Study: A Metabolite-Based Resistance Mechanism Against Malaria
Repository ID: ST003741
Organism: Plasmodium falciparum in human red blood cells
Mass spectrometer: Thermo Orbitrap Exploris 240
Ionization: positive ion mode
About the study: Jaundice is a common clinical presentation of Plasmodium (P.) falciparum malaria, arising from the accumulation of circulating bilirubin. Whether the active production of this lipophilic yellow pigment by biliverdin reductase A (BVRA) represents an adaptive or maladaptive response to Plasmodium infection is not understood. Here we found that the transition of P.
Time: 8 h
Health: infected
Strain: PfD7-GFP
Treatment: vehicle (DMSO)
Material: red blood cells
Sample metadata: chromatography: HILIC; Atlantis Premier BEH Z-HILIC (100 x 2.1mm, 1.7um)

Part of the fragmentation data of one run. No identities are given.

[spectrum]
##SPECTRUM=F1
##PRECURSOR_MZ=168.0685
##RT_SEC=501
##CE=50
peak|Peak m/z|int
1|168.0692|999
2|41.5184|655

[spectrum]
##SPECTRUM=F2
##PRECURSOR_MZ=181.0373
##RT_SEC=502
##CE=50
peak|Peak m/z|int
1|50.7115|999
2|48.0188|992

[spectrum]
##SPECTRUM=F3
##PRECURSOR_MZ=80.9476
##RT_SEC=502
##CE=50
peak|Peak m/z|int
1|80.9477|999
2|57.1470|106
3|56.3095|108
4|54.7992|121
5|44.9445|104

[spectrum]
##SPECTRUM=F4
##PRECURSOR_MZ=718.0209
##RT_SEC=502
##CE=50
peak|Peak m/z|int
1|585.4308|929
2|352.2187|967
3|155.6846|824
4|134.2433|800
5|98.4105|999
6|88.5894|940
7|83.7680|893
8|81.6531|894

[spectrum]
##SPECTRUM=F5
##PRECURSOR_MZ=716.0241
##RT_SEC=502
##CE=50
peak|Peak m/z|int
1|635.4169|746
2|405.1886|767
3|214.9946|972
4|134.2073|787
5|94.2398|999

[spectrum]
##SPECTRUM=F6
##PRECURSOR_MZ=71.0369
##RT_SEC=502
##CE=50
peak|Peak m/z|int
1|54.5136|999
2|50.9161|967
3|48.8642|873

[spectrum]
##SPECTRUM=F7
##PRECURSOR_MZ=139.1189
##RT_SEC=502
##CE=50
peak|Peak m/z|int
1|139.1228|999
2|111.0915|116
3|98.0961|103
4|92.1104|134
5|80.9481|62
6|70.0652|48
7|63.9958|38

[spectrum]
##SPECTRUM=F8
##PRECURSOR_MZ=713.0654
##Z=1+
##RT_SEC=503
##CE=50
peak|Peak m/z|int
1|533.5302|999
2|483.2194|972
3|372.4551|974
4|360.8767|932
5|89.0344|856

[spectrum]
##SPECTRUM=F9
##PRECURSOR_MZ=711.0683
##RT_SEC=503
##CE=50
peak|Peak m/z|int
1|297.0605|804
2|229.4851|764
3|228.4287|999
4|96.7676|850

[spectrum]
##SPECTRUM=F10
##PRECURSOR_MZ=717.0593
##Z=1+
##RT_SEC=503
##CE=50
peak|Peak m/z|int
1|320.0397|918
2|228.4151|860
3|168.9589|942
4|100.9003|847
5|96.4087|999

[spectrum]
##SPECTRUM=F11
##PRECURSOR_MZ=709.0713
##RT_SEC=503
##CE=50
peak|Peak m/z|int
1|234.9560|878
2|207.5504|755
3|94.1384|999

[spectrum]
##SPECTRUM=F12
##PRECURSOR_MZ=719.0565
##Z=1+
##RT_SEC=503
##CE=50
peak|Peak m/z|int
1|500.5401|999
2|486.9452|964
3|146.0959|918
4|95.0332|872

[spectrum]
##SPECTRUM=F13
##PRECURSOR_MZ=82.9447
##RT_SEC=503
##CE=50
peak|Peak m/z|int
1|82.9447|405
2|51.9124|43
3|42.0338|999

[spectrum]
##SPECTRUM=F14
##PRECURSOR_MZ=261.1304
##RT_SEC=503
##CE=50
peak|Peak m/z|int
1|261.1321|999
2|160.1016|165
3|142.0299|186
4|86.0965|488
5|84.0444|290

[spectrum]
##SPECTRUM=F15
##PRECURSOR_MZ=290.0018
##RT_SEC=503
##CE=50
peak|Peak m/z|int
1|177.3891|806
2|151.3419|940
3|95.8179|999
4|85.2697|839

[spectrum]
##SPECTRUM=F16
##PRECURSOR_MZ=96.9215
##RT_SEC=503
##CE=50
peak|Peak m/z|int
1|85.0580|999
2|75.3954|937
3|71.9015|890

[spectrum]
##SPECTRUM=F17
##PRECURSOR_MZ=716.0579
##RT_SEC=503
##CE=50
peak|Peak m/z|int
1|446.3114|859
2|179.3160|860
3|115.4035|896
4|92.1552|999

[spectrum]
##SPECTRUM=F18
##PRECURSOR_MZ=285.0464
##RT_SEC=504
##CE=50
peak|Peak m/z|int
1|129.9837|999
2|67.2434|839
3|65.5741|868

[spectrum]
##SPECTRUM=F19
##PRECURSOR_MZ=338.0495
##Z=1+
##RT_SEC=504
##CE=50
peak|Peak m/z|int
1|299.6784|816
2|254.2731|999
3|212.1930|884
4|74.9154|960

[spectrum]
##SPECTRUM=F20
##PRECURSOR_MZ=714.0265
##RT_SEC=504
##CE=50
peak|Peak m/z|int
1|679.3840|937
2|190.1519|999
3|154.4676|868

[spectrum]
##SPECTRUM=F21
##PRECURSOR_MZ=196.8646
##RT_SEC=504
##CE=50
peak|Peak m/z|int
1|137.7883|72
2|107.4511|65
3|80.9478|999
4|54.2156|71
5|48.1803|60
6|47.7654|58
7|45.4761|58

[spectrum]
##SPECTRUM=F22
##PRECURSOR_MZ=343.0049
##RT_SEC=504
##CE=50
peak|Peak m/z|int
1|274.7699|958
2|70.9164|999
3|66.6980|949

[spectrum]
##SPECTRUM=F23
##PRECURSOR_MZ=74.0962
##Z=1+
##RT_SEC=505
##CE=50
peak|Peak m/z|int
1|74.0963|999
2|46.0650|105

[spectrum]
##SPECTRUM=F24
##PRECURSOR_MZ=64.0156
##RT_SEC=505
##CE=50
peak|Peak m/z|int
1|64.0156|999

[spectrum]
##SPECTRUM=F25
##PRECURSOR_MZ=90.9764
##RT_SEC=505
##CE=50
peak|Peak m/z|int
1|90.9766|999
2|73.0838|453
3|50.0246|490
4|44.0359|497

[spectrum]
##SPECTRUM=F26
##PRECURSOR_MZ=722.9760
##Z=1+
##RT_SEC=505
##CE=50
peak|Peak m/z|int
1|473.3003|811
2|227.0415|680
3|209.2597|671
4|140.0316|682
5|80.9477|999

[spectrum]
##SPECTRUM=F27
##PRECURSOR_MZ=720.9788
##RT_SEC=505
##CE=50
peak|Peak m/z|int
1|212.2704|956
2|80.9479|999

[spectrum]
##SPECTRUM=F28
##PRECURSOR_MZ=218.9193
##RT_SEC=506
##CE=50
peak|Peak m/z|int
1|90.9766|175
2|82.9448|999
3|80.9479|26

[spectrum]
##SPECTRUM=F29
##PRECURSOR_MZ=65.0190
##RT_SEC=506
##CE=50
peak|Peak m/z|int
1|61.9588|739
2|51.6305|999
3|48.8299|928

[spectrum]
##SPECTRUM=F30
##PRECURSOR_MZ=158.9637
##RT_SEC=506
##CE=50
peak|Peak m/z|int
1|90.9765|999
2|87.0263|29
3|78.3149|30
4|76.6227|31
5|76.3528|31
6|65.7097|32
7|49.8328|37

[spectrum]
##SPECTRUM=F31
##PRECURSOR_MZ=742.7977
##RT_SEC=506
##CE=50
peak|Peak m/z|int
1|689.0514|488
2|236.0341|480
3|150.4975|367
4|80.9477|999

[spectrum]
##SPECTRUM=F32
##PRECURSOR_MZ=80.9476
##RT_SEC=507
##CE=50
peak|Peak m/z|int
1|80.9477|999

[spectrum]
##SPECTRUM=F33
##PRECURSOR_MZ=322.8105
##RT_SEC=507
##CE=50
peak|Peak m/z|int
1|169.6751|34
2|160.9583|35
3|127.2858|31
4|95.2925|36
5|80.9477|999
6|66.8374|37
7|50.1391|41

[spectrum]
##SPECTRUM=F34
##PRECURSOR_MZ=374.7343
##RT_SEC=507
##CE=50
peak|Peak m/z|int
1|357.0201|158
2|168.6872|152
3|141.3280|150
4|135.4570|152
5|82.9448|539
6|80.9476|999

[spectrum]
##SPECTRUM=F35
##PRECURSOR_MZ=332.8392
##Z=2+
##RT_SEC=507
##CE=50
peak|Peak m/z|int
1|241.2715|62
2|240.2680|244
3|205.7572|21
4|187.2659|25
5|165.0473|22
6|143.7258|24
7|135.7657|23
8|92.0575|74
9|91.0540|999
10|90.9765|79
11|87.4179|21
12|80.9477|682
13|71.6870|26

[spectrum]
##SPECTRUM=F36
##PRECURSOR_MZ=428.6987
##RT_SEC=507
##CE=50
peak|Peak m/z|int
1|166.7793|183
2|110.1537|167
3|80.9477|999
4|58.7761|156
5|53.3968|151
6|52.7212|176
7|52.7139|168
8|52.3903|154

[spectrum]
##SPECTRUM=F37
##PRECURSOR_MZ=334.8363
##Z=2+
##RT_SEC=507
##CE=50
peak|Peak m/z|int
1|228.4274|45
2|118.3556|46
3|102.5295|46
4|92.3079|46
5|90.9767|197
6|82.9448|514
7|80.9477|999
8|70.7326|45

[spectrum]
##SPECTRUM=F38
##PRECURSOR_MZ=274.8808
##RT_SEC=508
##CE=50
peak|Peak m/z|int
1|144.4587|28
2|99.9180|29
3|90.9767|95
4|83.8579|24
5|80.9477|999
6|61.5502|27
7|52.4056|28

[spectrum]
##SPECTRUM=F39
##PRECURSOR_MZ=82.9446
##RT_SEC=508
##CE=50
peak|Peak m/z|int
1|82.9447|999
2|42.0337|203

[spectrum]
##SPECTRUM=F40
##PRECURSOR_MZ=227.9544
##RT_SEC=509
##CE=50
peak|Peak m/z|int
1|179.8989|30
2|91.9799|531
3|90.9764|999
4|85.0609|31

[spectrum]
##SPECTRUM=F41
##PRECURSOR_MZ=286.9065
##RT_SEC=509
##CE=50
peak|Peak m/z|int
1|268.1617|60
2|90.9764|370
3|82.9447|999
4|80.9481|74
5|54.9139|59

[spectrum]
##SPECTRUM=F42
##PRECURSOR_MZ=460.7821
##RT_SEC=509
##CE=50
peak|Peak m/z|int
1|390.9946|90
2|90.9766|181
3|82.9447|342
4|80.9477|999

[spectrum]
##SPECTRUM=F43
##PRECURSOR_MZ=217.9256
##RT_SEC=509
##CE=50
peak|Peak m/z|int
1|161.0717|57
2|91.9801|103
3|90.9765|86
4|80.9477|999

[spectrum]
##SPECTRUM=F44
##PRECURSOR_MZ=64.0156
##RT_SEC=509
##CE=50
peak|Peak m/z|int
1|64.0156|999
2|52.1097|88

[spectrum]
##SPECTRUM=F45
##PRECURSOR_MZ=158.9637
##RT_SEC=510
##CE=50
peak|Peak m/z|int
1|90.9765|999

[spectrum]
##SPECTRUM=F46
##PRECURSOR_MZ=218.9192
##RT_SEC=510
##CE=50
peak|Peak m/z|int
1|90.9765|215
2|82.9448|999
3|80.9478|30

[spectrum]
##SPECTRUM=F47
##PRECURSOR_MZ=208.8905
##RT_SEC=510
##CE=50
peak|Peak m/z|int
1|88.6806|85
2|82.9448|936
3|80.9478|999
4|74.0787|108
5|71.7209|81
6|69.4406|95
7|47.1926|98

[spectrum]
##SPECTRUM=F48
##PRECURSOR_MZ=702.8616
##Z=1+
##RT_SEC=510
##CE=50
peak|Peak m/z|int
1|452.3583|23
2|325.3922|29
3|312.1216|23
4|288.8717|24
5|226.9797|45
6|226.9514|799
7|226.9237|54
8|216.0653|23
9|158.9639|424
10|90.9764|999

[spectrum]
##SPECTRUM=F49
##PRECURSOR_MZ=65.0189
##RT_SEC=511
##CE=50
peak|Peak m/z|int
1|59.7683|819
2|59.3524|815
3|58.5582|812
4|58.3833|877
5|56.8597|811
6|52.6761|903
7|52.4722|844
8|48.9471|804
9|47.8377|798
10|47.6898|980
11|45.3360|860
12|44.8684|999
13|44.1606|829
14|41.8954|851

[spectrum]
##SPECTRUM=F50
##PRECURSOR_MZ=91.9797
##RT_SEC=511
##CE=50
peak|Peak m/z|int
1|81.6257|999
2|76.7887|805
3|50.2360|893
4|44.1225|946
5|43.2342|841
6|43.1964|815

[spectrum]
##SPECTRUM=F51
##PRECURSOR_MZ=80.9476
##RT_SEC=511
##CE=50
peak|Peak m/z|int
1|80.9686|11
2|80.9477|999

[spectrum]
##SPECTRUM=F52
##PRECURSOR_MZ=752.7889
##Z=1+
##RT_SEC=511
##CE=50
peak|Peak m/z|int
1|226.9516|706
2|218.9196|554
3|216.9229|445
4|90.9765|999
5|82.9448|759
6|81.0903|172
7|80.9479|608

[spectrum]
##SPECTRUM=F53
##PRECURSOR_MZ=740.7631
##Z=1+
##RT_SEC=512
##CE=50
peak|Peak m/z|int
1|475.2847|193
2|226.9527|195
3|216.9235|377
4|90.9765|263
5|86.9776|147
6|80.9477|999

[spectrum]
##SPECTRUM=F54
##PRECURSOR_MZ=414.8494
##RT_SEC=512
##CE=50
peak|Peak m/z|int
1|354.3277|193
2|216.9370|206
3|167.9975|205
4|90.9764|184
5|82.9447|999
6|51.0004|190

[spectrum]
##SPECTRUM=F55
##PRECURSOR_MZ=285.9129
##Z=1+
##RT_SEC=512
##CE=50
peak|Peak m/z|int
1|173.4003|999
2|148.6775|899
3|57.7776|796

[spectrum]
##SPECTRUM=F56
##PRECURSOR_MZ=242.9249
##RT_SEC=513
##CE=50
peak|Peak m/z|int
1|91.6383|781
2|83.4920|766
3|78.8521|999

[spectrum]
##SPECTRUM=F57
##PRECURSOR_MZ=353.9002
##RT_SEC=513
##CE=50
peak|Peak m/z|int
1|312.3067|489
2|163.1628|546
3|116.9961|564
4|90.9769|613
5|80.9477|999

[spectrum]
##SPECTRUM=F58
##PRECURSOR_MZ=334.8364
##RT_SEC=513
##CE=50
peak|Peak m/z|int
1|197.2340|946
2|186.5907|896
3|82.9452|935
4|80.9478|999
5|73.6102|765
6|69.5952|948

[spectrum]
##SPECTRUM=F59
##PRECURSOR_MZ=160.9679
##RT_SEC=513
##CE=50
peak|Peak m/z|int
1|146.0760|960
2|87.6693|999
3|84.7553|894
4|59.2683|995

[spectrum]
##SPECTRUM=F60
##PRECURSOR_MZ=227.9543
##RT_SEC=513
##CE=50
peak|Peak m/z|int
1|91.9800|451
2|90.9765|999
3|58.9654|35
